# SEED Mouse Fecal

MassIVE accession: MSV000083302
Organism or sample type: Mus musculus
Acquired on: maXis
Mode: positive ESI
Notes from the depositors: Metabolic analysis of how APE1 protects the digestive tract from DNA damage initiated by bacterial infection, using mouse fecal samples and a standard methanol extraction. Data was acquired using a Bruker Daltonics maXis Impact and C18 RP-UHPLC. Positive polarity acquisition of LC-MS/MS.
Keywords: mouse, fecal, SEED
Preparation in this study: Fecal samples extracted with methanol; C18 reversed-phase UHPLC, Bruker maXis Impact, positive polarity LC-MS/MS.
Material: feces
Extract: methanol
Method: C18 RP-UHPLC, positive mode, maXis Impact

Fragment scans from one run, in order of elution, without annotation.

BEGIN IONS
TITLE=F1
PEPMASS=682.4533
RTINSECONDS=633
123.0397 8
137.0540 3
181.0815 3
195.0942 3
197.0757 4
237.1077 3
680.4536 3
680.7034 4
680.9525 5
682.4527 100
END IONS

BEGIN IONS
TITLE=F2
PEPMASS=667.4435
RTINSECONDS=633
123.0394 4
181.0804 3
195.0945 4
197.0749 4
209.0751 3
255.1172 3
329.1522 3
409.2612 3
447.2879 3
667.4420 100
END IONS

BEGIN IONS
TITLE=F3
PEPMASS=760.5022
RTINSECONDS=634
117.0897 2
123.0392 4
137.0549 3
181.0806 3
193.0818 2
197.0746 3
209.0756 2
255.1154 3
329.1541 2
760.5002 100
END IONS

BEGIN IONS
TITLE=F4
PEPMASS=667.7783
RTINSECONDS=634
123.0401 4
181.0810 3
195.0950 2
197.0744 3
237.1050 2
255.1174 2
329.1522 2
389.2440 2
447.2873 2
667.7775 100
END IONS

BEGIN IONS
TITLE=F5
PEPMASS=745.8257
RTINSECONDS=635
123.0389 4
137.0545 3
195.0965 2
197.0746 4
209.0724 2
255.1139 3
329.1517 3
385.1781 2
743.5992 3
745.8254 100
END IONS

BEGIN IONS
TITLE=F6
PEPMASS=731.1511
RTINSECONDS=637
123.0394 3
137.0556 3
181.0814 2
197.0743 3
255.1162 4
329.1484 2
727.5992 2
728.6205 2
729.5944 3
731.1505 100
END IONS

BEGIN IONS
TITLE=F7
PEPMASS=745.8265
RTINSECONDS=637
89.0583 2
123.0396 4
137.0550 3
181.0800 2
197.0753 3
255.1176 4
329.1519 3
403.1841 2
743.6017 3
745.8251 100
END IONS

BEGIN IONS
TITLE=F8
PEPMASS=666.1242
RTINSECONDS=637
123.0397 91
197.0745 55
209.0747 48
329.1530 57
380.2356 47
409.2604 58
438.2816 61
447.2860 100
467.3022 60
505.3292 60
END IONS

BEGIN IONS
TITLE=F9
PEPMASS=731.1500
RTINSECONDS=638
123.0396 3
137.0547 2
197.0722 2
209.0758 2
255.1153 3
329.1530 3
727.6066 2
728.6084 2
729.5915 3
731.1495 100
END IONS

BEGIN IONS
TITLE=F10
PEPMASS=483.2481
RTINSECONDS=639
123.0391 100
181.0821 67
193.0807 37
197.0747 35
209.0754 36
223.0891 48
237.1060 67
295.1508 35
481.2364 39
483.2454 49
END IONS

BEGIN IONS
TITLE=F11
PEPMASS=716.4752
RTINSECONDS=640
123.0398 6
137.0553 3
181.0794 3
195.0966 3
197.0773 3
237.1062 3
255.1142 3
329.1519 3
713.5897 3
716.4744 100
END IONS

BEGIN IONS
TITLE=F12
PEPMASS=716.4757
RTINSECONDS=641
123.0395 4
137.0551 3
181.0806 3
195.0969 2
197.0756 4
209.0753 3
255.1152 3
329.1529 4
713.5949 2
716.4753 100
END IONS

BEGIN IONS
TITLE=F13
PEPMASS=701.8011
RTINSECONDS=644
123.0400 8
137.0557 4
181.0819 4
195.0962 3
209.0769 3
255.1159 5
313.1609 2
329.1524 4
699.6120 3
701.8011 100
END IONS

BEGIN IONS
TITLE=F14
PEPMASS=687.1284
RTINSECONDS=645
123.0407 6
181.0809 5
195.0953 4
197.0751 6
209.0760 5
237.1057 4
329.1533 5
685.4296 5
685.5692 6
687.1262 100
END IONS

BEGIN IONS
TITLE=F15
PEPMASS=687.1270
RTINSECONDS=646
123.0394 5
137.0544 3
181.0818 3
197.0743 3
209.0733 3
237.1078 3
329.1530 4
685.4296 4
685.5629 3
687.1268 100
END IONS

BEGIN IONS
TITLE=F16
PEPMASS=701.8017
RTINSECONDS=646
123.0396 5
181.0814 4
195.0961 3
197.0759 4
255.1166 3
329.1546 5
341.1533 3
385.1780 3
699.6169 3
701.8011 100
END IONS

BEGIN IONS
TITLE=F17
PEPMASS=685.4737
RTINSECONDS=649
123.0402 100
137.0554 58
181.0811 61
195.0963 61
197.0741 58
329.1522 56
389.2443 53
409.2624 60
438.2814 66
621.4066 52
END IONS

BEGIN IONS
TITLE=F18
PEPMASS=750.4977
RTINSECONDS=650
123.0399 3
137.0545 2
197.0751 2
209.0749 2
223.0891 2
237.1072 2
329.1557 2
443.2183 2
504.3145 2
750.4975 100
END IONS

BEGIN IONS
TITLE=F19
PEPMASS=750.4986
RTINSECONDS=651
123.0402 4
133.0839 2
137.0563 2
181.0809 3
197.0754 2
255.1173 4
329.1523 2
387.1924 2
403.1885 2
750.4987 100
END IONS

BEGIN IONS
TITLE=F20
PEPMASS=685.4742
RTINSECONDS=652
123.0397 100
137.0548 59
181.0806 48
197.0748 83
255.1153 62
267.1172 43
329.1515 68
621.4120 45
679.4453 44
683.3491 45
END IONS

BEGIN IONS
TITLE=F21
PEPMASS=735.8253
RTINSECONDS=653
117.0896 2
123.0394 3
137.0540 3
181.0813 3
193.0806 2
197.0763 2
209.0769 2
255.1151 2
329.1530 2
735.8231 100
END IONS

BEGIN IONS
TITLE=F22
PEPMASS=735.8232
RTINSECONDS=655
123.0399 6
137.0552 3
181.0795 3
195.0967 2
197.0780 3
209.0771 2
255.1183 3
271.1100 2
329.1528 2
735.8239 100
END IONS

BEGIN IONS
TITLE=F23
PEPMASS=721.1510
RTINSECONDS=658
137.0554 2
181.0826 2
195.0969 2
197.0765 3
209.0756 2
211.0902 2
255.1195 3
329.1543 3
685.4291 3
721.1485 100
END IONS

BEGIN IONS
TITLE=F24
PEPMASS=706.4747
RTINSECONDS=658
123.0391 4
137.0551 2
197.0774 3
209.0757 2
255.1156 2
329.1530 4
403.1870 2
447.2870 2
467.3038 2
706.4733 100
END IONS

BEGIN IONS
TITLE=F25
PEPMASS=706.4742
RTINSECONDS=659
123.0391 3
137.0556 2
181.0803 2
197.0757 2
255.1166 4
329.1533 3
389.2454 2
403.1880 2
409.2614 3
706.4747 100
END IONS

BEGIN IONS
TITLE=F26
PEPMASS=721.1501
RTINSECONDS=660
123.0399 4
197.0745 3
329.1508 3
495.2612 8
551.3222 8
607.3813 8
608.3885 3
663.4465 7
685.4282 51
721.1489 100
END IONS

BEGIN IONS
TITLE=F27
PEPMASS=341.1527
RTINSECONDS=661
121.0604 19
123.0379 30
137.0551 17
165.0505 14
181.0808 23
183.0620 30
193.0809 23
209.0751 100
255.1172 20
341.1512 28
END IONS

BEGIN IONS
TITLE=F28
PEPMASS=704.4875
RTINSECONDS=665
123.0409 100
137.0564 66
181.0804 87
197.0757 86
209.0780 56
237.1078 68
329.1535 86
438.2822 63
467.3009 73
496.3228 56
END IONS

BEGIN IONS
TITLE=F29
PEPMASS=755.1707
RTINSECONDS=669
123.0409 6
181.0821 2
193.0829 3
197.0762 4
209.0763 3
255.1163 3
267.1179 3
311.1412 3
329.1518 3
755.1719 100
END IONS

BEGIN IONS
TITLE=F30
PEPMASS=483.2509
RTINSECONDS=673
123.0402 100
137.0553 44
181.0800 43
195.0984 36
209.0765 40
223.0915 39
235.1270 36
237.1068 83
481.2364 44
483.2556 35
END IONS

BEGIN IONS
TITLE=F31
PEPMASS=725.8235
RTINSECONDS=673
123.0406 4
137.0561 3
181.0817 2
209.0776 2
237.1083 2
329.1581 2
447.2858 2
685.4318 7
686.4364 2
725.8228 100
END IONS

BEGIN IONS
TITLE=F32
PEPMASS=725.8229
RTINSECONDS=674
123.0402 3
137.0563 2
181.0820 2
195.0972 2
197.0761 2
255.1188 2
409.2642 2
685.4319 5
686.4322 3
725.8223 100
END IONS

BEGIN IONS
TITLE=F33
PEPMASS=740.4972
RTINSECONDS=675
123.0405 7
137.0557 5
181.0822 4
195.0961 3
197.0780 4
209.0763 4
211.0903 3
253.1010 3
255.1187 3
740.4990 100
END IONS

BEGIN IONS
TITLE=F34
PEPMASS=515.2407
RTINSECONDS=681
123.0406 100
137.0557 41
181.0808 46
183.0606 28
195.0984 27
197.0780 39
209.0755 33
237.1090 34
255.1184 58
513.2625 28
END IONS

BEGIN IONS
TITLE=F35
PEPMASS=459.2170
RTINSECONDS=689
123.0407 100
137.0555 43
179.0668 33
181.0834 51
183.0630 57
195.0972 36
197.0769 41
209.0766 39
255.1171 87
269.1326 36
END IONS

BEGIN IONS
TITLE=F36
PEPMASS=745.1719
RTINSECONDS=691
123.0396 2
137.0558 2
181.0824 2
197.0772 2
255.1202 2
329.1559 2
438.2859 2
438.7837 2
737.4995 2
745.1721 100
END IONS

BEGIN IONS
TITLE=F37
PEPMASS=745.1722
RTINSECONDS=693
123.0405 2
137.0569 2
181.0826 1
197.0751 2
255.1175 1
409.2645 1
467.3064 2
496.3272 2
737.4940 1
745.1724 100
END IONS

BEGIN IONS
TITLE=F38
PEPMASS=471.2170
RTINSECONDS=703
123.0397 100
137.0556 29
181.0819 49
193.0812 38
197.0755 32
209.0784 55
223.0937 26
255.1195 25
267.1187 39
469.2385 29
END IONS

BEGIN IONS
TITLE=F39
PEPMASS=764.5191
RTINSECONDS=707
123.0402 4
137.0555 2
181.0824 2
197.0781 2
209.0757 2
255.1203 2
387.1988 2
403.1915 2
409.2597 2
764.5209 100
END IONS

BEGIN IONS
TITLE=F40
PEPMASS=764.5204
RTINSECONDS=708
123.0406 3
181.0844 2
197.0771 2
211.0937 2
255.1193 2
329.1571 2
403.1948 2
438.2869 2
467.3112 2
764.5211 100
END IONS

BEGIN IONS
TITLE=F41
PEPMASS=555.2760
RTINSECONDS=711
123.0408 100
137.0570 39
181.0838 48
193.0796 36
195.0992 43
197.0775 40
237.1077 46
255.1189 38
552.6342 46
553.2947 37
END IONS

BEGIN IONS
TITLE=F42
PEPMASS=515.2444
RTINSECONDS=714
123.0408 100
137.0568 25
181.0827 55
195.0960 30
197.0779 50
209.0773 48
237.1086 33
255.1193 47
267.1206 28
283.1148 25
END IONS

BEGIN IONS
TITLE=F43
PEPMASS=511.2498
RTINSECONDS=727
123.0405 100
181.0837 43
193.0827 48
197.0784 36
209.0783 57
237.1102 36
251.1270 30
267.1174 30
509.2583 50
511.2567 31
END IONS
